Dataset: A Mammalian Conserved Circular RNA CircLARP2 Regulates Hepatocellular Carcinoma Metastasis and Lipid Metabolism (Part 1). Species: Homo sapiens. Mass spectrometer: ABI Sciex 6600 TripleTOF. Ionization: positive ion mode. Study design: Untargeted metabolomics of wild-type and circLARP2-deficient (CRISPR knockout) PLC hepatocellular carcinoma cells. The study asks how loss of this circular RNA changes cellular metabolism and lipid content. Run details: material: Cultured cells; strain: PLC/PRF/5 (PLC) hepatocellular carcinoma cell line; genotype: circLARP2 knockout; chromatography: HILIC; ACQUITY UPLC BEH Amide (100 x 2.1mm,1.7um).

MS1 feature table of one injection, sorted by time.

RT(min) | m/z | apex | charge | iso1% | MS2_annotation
9.85 | 575.502 | 8.3e7 | - | - |
9.86 | 766.536 | 3.7e8 | 1 | 48 |
9.86 | 808.583 | 1.6e8 | - | - |
9.86 | 1194.816 | 8.6e7 | 1 | 73 |
9.90 | 860.615 | 5.1e7 | 1 | 58 |
9.91 | 716.557 | 8.2e8 | 1 | 45 | PC O-32:2, C40H78NO7P [M+H]+
9.91 | 1530.146 | 3.7e7 | 1 | 85 |
9.93 | 766.573 | 6.7e8 | 1 | 52 | C44H81NO7P+
9.93 | 1462.120 | 3.3e7 | 1 | 104 |
9.94 | 1492.130 | 5.3e7 | 1 | 95 |
9.94 | 1512.134 | 2.8e7 | 1 | 95 |
9.96 | 746.567 | 2.7e9 | 1 | 47 | C41H80NO8P [M+H]+
9.96 | 692.557 | 5.6e8 | 1 | 41 | C38H79NO7P+
9.96 | 1494.083 | 4.0e7 | 1 | 118 |
9.97 | 1496.037 | 4.8e7 | 1 | 97 |
9.97 | 385.273 | 4.0e7 | - | - | C25H37O3+
9.98 | 748.526 | 1.1e9 | 1 | 50 |
9.99 | 793.592 | 3.1e8 | - | - |
9.99 | 607.507 | 7.4e7 | 1 | 45 | C41H67O3+
9.99 | 804.588 | 3.5e7 | 1 | 51 | C47H82NO7P [M+H]+
10.05 | 772.583 | 1.6e9 | 1 | 48 | C43H82NO8P [M+H]+
10.05 | 774.541 | 3.8e8 | 1 | 53 | C45H77NO7P+
10.05 | 822.598 | 3.0e7 | 1 | 57 |
10.07 | 742.536 | 1.1e8 | 1 | 43 | C41H77NO8P+
10.07 | 601.518 | 3.8e7 | 1 | 39 | C39H69O4+
10.08 | 1490.152 | 4.5e7 | 1 | 84 |
10.10 | 718.573 | 2.4e9 | 1 | 45 | C40H80NO7P [M+H]+
10.10 | 1436.139 | 4.1e7 | 1 | 97 |
10.14 | 1486.156 | 3.0e7 | 1 | 96 |
10.15 | 768.588 | 9.6e8 | 1 | 49 | C44H83NO7P+
10.16 | 742.572 | 3.3e8 | 1 | 49 |
10.16 | 704.557 | 9.4e7 | 1 | 40 | PC O-31:1, C39H78NO7P [M+H]+
10.18 | 1512.171 | 2.9e7 | 1 | 91 |
10.19 | 766.536 | 9.3e7 | 1 | 48 | C43H77NO8P+
10.19 | 804.588 | 6.2e7 | 1 | 49 | C47H82NO7P [M+H]+
10.20 | 794.604 | 9.6e8 | 1 | 52 | C46H84NO7P [M+H]+
10.21 | 629.549 | 2.7e8 | 1 | 45 |
10.21 | 906.605 | 3.4e7 | 1 | 60 | PI 38:3, C47H85O13P [M+NH4]+
10.21 | 889.578 | 2.9e7 | 1 | 48 |
10.25 | 820.620 | 2.0e8 | 1 | 51 | C48H86NO7P [M+H]+
10.25 | 754.573 | 3.0e7 | - | - |
10.26 | 798.599 | 1.3e8 | 1 | 51 | C45H85NO8P+
10.29 | 834.599 | 5.7e8 | 1 | 54 | C48H84NO8P [M+H]+
10.30 | 784.583 | 5.7e8 | 1 | 50 |
10.31 | 860.615 | 1.4e8 | 1 | 55 |
10.32 | 724.526 | 8.4e8 | 1 | 45 | C41H75NO7P+
10.32 | 674.510 | 1.2e8 | 1 | 44 |
10.32 | 818.604 | 1.0e8 | 1 | 58 |
10.32 | 583.507 | 7.4e7 | 1 | 33 |
10.32 | 780.589 | 5.9e7 | 1 | 48 | C45H82NO7P [M+H]+
10.32 | 704.521 | 4.3e7 | 1 | 40 | C38H75NO8P+
10.32 | 1448.045 | 4.0e7 | 1 | 90 |
10.33 | 744.588 | 7.6e8 | 1 | 46 |
10.33 | 706.573 | 1.5e8 | 1 | 46 | PC O-31:0, C39H80NO7P [M+H]+
10.33 | 364.260 | 3.3e7 | 1 | 22 |
10.35 | 810.599 | 2.8e8 | 1 | 51 | C46H84NO8P [M+H]+
10.35 | 836.612 | 1.5e8 | 1 | 53 |
10.35 | 792.588 | 1.2e8 | 1 | 52 |
10.35 | 806.604 | 5.0e7 | 1 | 57 |
10.36 | 762.542 | 3.9e7 | 1 | 48 |
10.37 | 609.523 | 3.2e7 | 1 | 45 |
10.39 | 750.541 | 3.6e8 | 1 | 50 | C43H77NO7P+
10.39 | 704.557 | 1.6e8 | 1 | 47 | PC O-31:1, C39H78NO7P [M+H]+
10.40 | 734.567 | 2.7e9 | 1 | 45 |
10.40 | 770.604 | 1.5e8 | 1 | 50 |
10.40 | 1468.128 | 6.1e7 | 1 | 98 |
10.40 | 730.536 | 3.5e7 | 1 | 53 | C40H77NO8P+
10.41 | 731.605 | 5.4e8 | 1 | 43 | SM 36:1;O2, C41H83N2O6P [M+H]+
10.41 | 700.526 | 3.7e7 | 1 | 40 | C39H74NO7P [M+H]+
10.41 | 605.549 | 3.3e7 | 1 | 44 | C39H73O4+
10.41 | 776.557 | 3.1e7 | 1 | 50 | C45H79NO7P+
10.44 | 1494.145 | 1.3e8 | 1 | 89 |
10.45 | 862.630 | 4.4e7 | 1 | 53 | C50H88NO8P [M+H]+
10.46 | 730.573 | 5.3e7 | - | - |
10.49 | 1521.164 | 7.1e8 | 1 | 49 |
10.51 | 760.583 | 1.0e10 | 1 | 47 | C42H82NO8P [M+H]+
10.53 | 1520.160 | 7.9e8 | - | - |
10.59 | 1546.176 | 2.8e8 | 1 | 100 |
10.61 | 810.599 | 9.3e7 | 1 | 56 | C46H84NO8P [M+H]+
10.65 | 786.598 | 6.5e9 | 1 | 49 | C44H85NO8P+
10.65 | 1572.192 | 2.7e8 | 1 | 93 |
10.65 | 792.552 | 1.8e8 | 1 | 49 |
10.65 | 651.533 | 4.2e7 | 1 | 51 | C43H72O5 [M+H-H2O]+
10.66 | 836.615 | 7.8e7 | 1 | 59 |
10.67 | 605.549 | 3.7e7 | - | - | C39H73O4+
10.70 | 520.508 | 2.2e8 | 1 | 39 | Cer 34:1;O2, C34H67NO3 [M+H-H2O]+
10.70 | 732.588 | 2.0e8 | 1 | 51 | C41H82NO7P [M+H]+
10.70 | 794.629 | 7.6e7 | 1 | 42 |
10.70 | 264.268 | 6.3e7 | 1 | 19 |
10.70 | 538.518 | 5.1e7 | 1 | 43 | Cer 34:1;O2, C34H67NO3 [M+H]+
10.70 | 790.558 | 4.0e7 | 1 | 51 |
10.73 | 776.557 | 5.6e7 | 1 | 52 | C45H79NO7P+
10.76 | 758.604 | 7.3e7 | 1 | 52 |
10.76 | 768.552 | 4.0e7 | 1 | 53 |
10.78 | 748.583 | 5.4e8 | 1 | 45 | C41H82NO8P [M+H]+
10.78 | 818.604 | 3.8e8 | 1 | 53 |
10.78 | 750.541 | 1.4e8 | 1 | 47 |
10.78 | 770.603 | 1.1e8 | 1 | 50 |
10.81 | 812.614 | 6.3e8 | 1 | 53 | C46H87NO8P+
10.81 | 768.588 | 2.2e8 | 1 | 48 | C44H83NO7P+
10.81 | 631.565 | 9.9e7 | 1 | 40 | C41H75O4+
10.84 | 796.619 | 1.4e8 | 1 | 49 |
10.84 | 726.542 | 5.1e7 | 1 | 47 |
10.87 | 794.603 | 1.1e8 | 1 | 54 | C46H84NO7P [M+H]+
10.89 | 718.537 | 8.1e8 | 1 | 43 | C39H77NO8P+
10.89 | 708.510 | 6.0e7 | 1 | 50 |
10.89 | 1436.066 | 5.8e7 | 1 | 82 |
10.89 | 733.621 | 4.5e7 | 1 | 51 | C41H85N2O6P [M+H]+
10.89 | 764.572 | 2.8e7 | - | - |
10.90 | 577.518 | 4.0e8 | 1 | 41 | C37H69O4+
10.90 | 607.390 | 4.7e7 | 1 | 40 |
10.91 | 663.452 | 3.7e8 | 1 | 46 |
10.91 | 1462.082 | 3.7e7 | 1 | 93 |
10.93 | 1486.083 | 4.6e7 | 1 | 84 |
10.95 | 768.552 | 6.6e8 | 1 | 50 |
10.95 | 627.533 | 2.2e8 | 1 | 46 | C41H71O4+
10.95 | 846.635 | 3.9e7 | 1 | 65 | C50H88NO7P [M+H]+
10.95 | 1536.097 | 2.8e7 | 1 | 105 |
10.96 | 1512.097 | 4.8e7 | 1 | 110 |
10.97 | 820.620 | 3.5e8 | 1 | 54 | C48H86NO7P [M+H]+
10.98 | 744.552 | 7.7e8 | 1 | 47 |
10.98 | 794.567 | 8.8e7 | 1 | 50 |
10.98 | 1488.092 | 4.1e7 | 1 | 76 |
10.99 | 718.573 | 1.8e9 | 1 | 46 | C40H80NO7P [M+H]+
10.99 | 1436.142 | 2.8e7 | 1 | 97 | C80H161N2O14P2+
11.00 | 603.534 | 2.8e8 | 1 | 42 | C39H71O4+
11.04 | 1462.160 | 4.6e7 | 1 | 92 |
11.05 | 568.565 | 4.0e7 | 1 | 36 | C36H74NO3+
11.07 | 744.588 | 3.0e9 | 1 | 47 |
11.07 | 1488.173 | 8.5e7 | 1 | 101 |
11.08 | 822.635 | 1.4e8 | 1 | 53 |
11.08 | 1519.186 | 4.3e7 | - | - |
11.11 | 794.604 | 1.8e8 | 1 | 53 | C46H84NO7P [M+H]+
11.11 | 1514.188 | 2.8e7 | 1 | 98 |
11.12 | 774.599 | 9.7e8 | 1 | 49 |
11.12 | 1490.184 | 6.2e7 | 1 | 83 |
11.12 | 1464.169 | 4.1e7 | 1 | 98 |
11.12 | 1520.208 | 3.3e7 | - | - |
11.14 | 720.588 | 1.4e9 | 1 | 44 | C40H83NO7P+
11.14 | 770.604 | 7.1e8 | 1 | 50 |
11.14 | 800.615 | 5.3e8 | 1 | 51 | C45H86NO8P [M+H]+
11.15 | 776.557 | 3.5e8 | 1 | 53 | C45H79NO7P+
11.18 | 1466.185 | 5.7e7 | 1 | 97 |
11.20 | 1516.201 | 3.2e7 | 1 | 92 |
11.21 | 726.541 | 8.9e7 | 1 | 45 |
11.21 | 752.557 | 4.4e7 | - | - |
11.25 | 746.604 | 5.9e9 | 1 | 47 |
11.25 | 1492.202 | 1.9e8 | 1 | 89 |
11.25 | 768.586 | 4.3e7 | 1 | 50 |
11.29 | 1518.218 | 5.6e7 | 1 | 94 |
11.30 | 778.572 | 6.7e7 | 1 | 55 | C45H81NO7P+
11.33 | 796.620 | 2.4e8 | 1 | 51 |
11.34 | 772.619 | 1.1e9 | 1 | 49 | C44H87NO7P+
11.34 | 822.635 | 1.2e8 | 1 | 52 | C48H88NO7P [M+H]+
11.38 | 732.588 | 1.3e8 | 1 | 44 | C41H83NO7P+
11.39 | 826.630 | 7.1e7 | 1 | 52 |
11.39 | 676.526 | 3.5e7 | 1 | 37 | C37H74NO7P [M+H]+
11.39 | 794.567 | 3.4e7 | 1 | 54 |
11.41 | 770.567 | 6.5e7 | 1 | 47 | C43H81NO8P+
11.43 | 838.630 | 7.5e7 | 1 | 56 |
11.46 | 812.615 | 2.6e8 | 1 | 52 | C46H87NO8P+
11.46 | 758.604 | 1.5e8 | 1 | 48 | C43H84NO7P [M+H]+
11.46 | 1404.078 | 6.0e7 | 1 | 91 | C78H153N2O14P2+
11.48 | 561.523 | 1.0e8 | 1 | 38 | C37H69O3+
11.48 | 732.552 | 8.7e7 | 1 | 46 |
11.48 | 591.534 | 3.4e7 | 1 | 46 | C38H71O4+
11.48 | 364.260 | 3.1e7 | 1 | 21 |
11.49 | 702.542 | 1.0e9 | 1 | 44 | C39H76NO7P [M+H]+
11.49 | 758.567 | 4.1e7 | 1 | 44 | C42H81NO8P+
11.49 | 846.635 | 3.7e7 | 1 | 56 | C50H88NO7P [M+H]+
11.49 | 1454.092 | 2.9e7 | 1 | 103 |
11.49 | 799.639 | 2.8e7 | - | - |
11.50 | 734.604 | 3.1e8 | 1 | 50 | C41H84NO7P [M+H]+
11.50 | 752.557 | 3.0e8 | 1 | 51 |
11.50 | 339.289 | 4.1e7 | - | - | C21H39O3+
11.52 | 760.620 | 1.1e8 | 1 | 50 |
11.52 | 778.573 | 9.9e7 | 1 | 54 | C45H81NO7P+
11.52 | 864.646 | 5.7e7 | 1 | 58 | C50H90NO8P [M+H]+
11.52 | 820.620 | 3.9e7 | 1 | 53 | C48H86NO7P [M+H]+
11.53 | 728.557 | 3.2e8 | 1 | 46 |
11.53 | 587.539 | 3.1e7 | 1 | 51 | C39H71O3+
11.58 | 762.598 | 7.0e8 | 1 | 49 | PC 34:0, C42H84NO8P [M+H]+
11.58 | 785.652 | 3.2e8 | 1 | 53 | C45H89N2O6P [M+H]+
11.60 | 1550.208 | 3.1e7 | 1 | 88 |
11.62 | 759.636 | 1.7e8 | 1 | 35 | C43H88N2O6P+
11.67 | 788.614 | 6.1e9 | 1 | 49 | C44H86NO8P [M+H]+
11.67 | 1576.224 | 1.7e8 | 1 | 100 |
11.67 | 1602.239 | 9.2e7 | 1 | 109 |
11.69 | 814.630 | 1.9e9 | 1 | 52 | C46H88NO8P [M+H]+
11.74 | 811.667 | 3.5e8 | 1 | 54 | C47H92N2O6P+
11.76 | 735.608 | 3.2e7 | - | - |
11.78 | 770.568 | 1.7e8 | 1 | 51 | C43H81NO8P+
11.78 | 629.549 | 5.3e7 | 1 | 48 |
11.78 | 810.597 | 4.1e7 | - | - |
11.81 | 785.652 | 2.2e8 | 1 | 49 | C45H90N2O6P+
11.82 | 798.635 | 1.1e8 | 1 | 50 | PC O-38:3, C46H88NO7P [M+H]+
11.84 | 804.589 | 3.1e7 | 1 | 52 | C47H83NO7P+
11.86 | 760.620 | 2.4e8 | 1 | 49 | C43H87NO7P+
11.86 | 836.612 | 3.6e7 | - | - | C46H88NNaO8P+
11.86 | 784.619 | 2.9e7 | - | - | C45H86NO7P [M+H]+
